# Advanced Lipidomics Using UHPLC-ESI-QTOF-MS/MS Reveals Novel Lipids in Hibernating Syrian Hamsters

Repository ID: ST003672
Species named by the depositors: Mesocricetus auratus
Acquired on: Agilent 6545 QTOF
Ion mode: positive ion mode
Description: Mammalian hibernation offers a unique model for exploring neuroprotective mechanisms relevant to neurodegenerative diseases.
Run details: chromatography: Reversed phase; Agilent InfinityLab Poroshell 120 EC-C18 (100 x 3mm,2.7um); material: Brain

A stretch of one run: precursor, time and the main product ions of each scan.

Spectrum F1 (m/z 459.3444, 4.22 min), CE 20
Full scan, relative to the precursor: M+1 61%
strong (>30%): 59.062 459.343
medium (5-30%): 115.075 188.965 230.952 292.991 340.327 394.998 441.298
weak (<5%): 377.193 455.296

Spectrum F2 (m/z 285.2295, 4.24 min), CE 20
strong (>30%): 59.062 193.093
medium (5-30%): 155.095 240.234

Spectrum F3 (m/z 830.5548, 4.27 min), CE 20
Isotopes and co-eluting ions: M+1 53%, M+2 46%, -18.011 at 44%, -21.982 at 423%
strong (>30%): 184.072 461.359 689.489 830.548
medium (5-30%): 59.059 245.021 442.298 443.372 451.336 487.150 496.338 647.507 722.796 725.153 759.387 771.492 772.519 796.558

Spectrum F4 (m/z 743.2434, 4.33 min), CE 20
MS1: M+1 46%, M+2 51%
strong (>30%): 59.061
medium (5-30%): 383.300 441.335 442.335 708.604
weak (<5%): 42.033 193.083 418.347 571.206 640.465 707.598

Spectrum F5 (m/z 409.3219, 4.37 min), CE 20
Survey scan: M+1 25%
strong (>30%): 59.061
weak (<5%): 116.050 172.116

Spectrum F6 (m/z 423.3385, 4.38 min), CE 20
strong (>30%): 59.061
medium (5-30%): 201.125
weak (<5%): 312.327

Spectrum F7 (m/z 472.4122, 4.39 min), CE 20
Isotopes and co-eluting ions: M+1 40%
strong (>30%): 59.061
medium (5-30%): 114.089 141.090 415.322 437.347 437.385
weak (<5%): 345.186 351.322

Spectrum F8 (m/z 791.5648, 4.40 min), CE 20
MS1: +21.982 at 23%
strong (>30%): 59.061 184.073 791.558
medium (5-30%): 385.275 395.315 406.297 480.954 698.943 773.544 774.559
weak (<5%): 185.072 339.289 344.295 425.341 451.196 549.967 568.852 650.506

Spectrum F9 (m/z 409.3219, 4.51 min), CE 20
strong (>30%): 59.060
medium (5-30%): 71.049 89.056 133.084 153.131 213.009 263.899 268.863 340.769
weak (<5%): 116.056 206.916

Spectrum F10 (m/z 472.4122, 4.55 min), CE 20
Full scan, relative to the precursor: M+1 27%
strong (>30%): 59.060
medium (5-30%): 220.940
weak (<5%): 97.031 342.852

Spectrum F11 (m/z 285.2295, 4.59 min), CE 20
strong (>30%): 59.061 76.996
medium (5-30%): 105.031 111.053 117.071 209.164
weak (<5%): 267.161

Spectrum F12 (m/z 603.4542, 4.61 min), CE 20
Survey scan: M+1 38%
strong (>30%): 59.061
medium (5-30%): 111.123 184.076 289.099 338.303 470.930
weak (<5%): 321.212 415.331 426.966 426.986 542.822 554.282
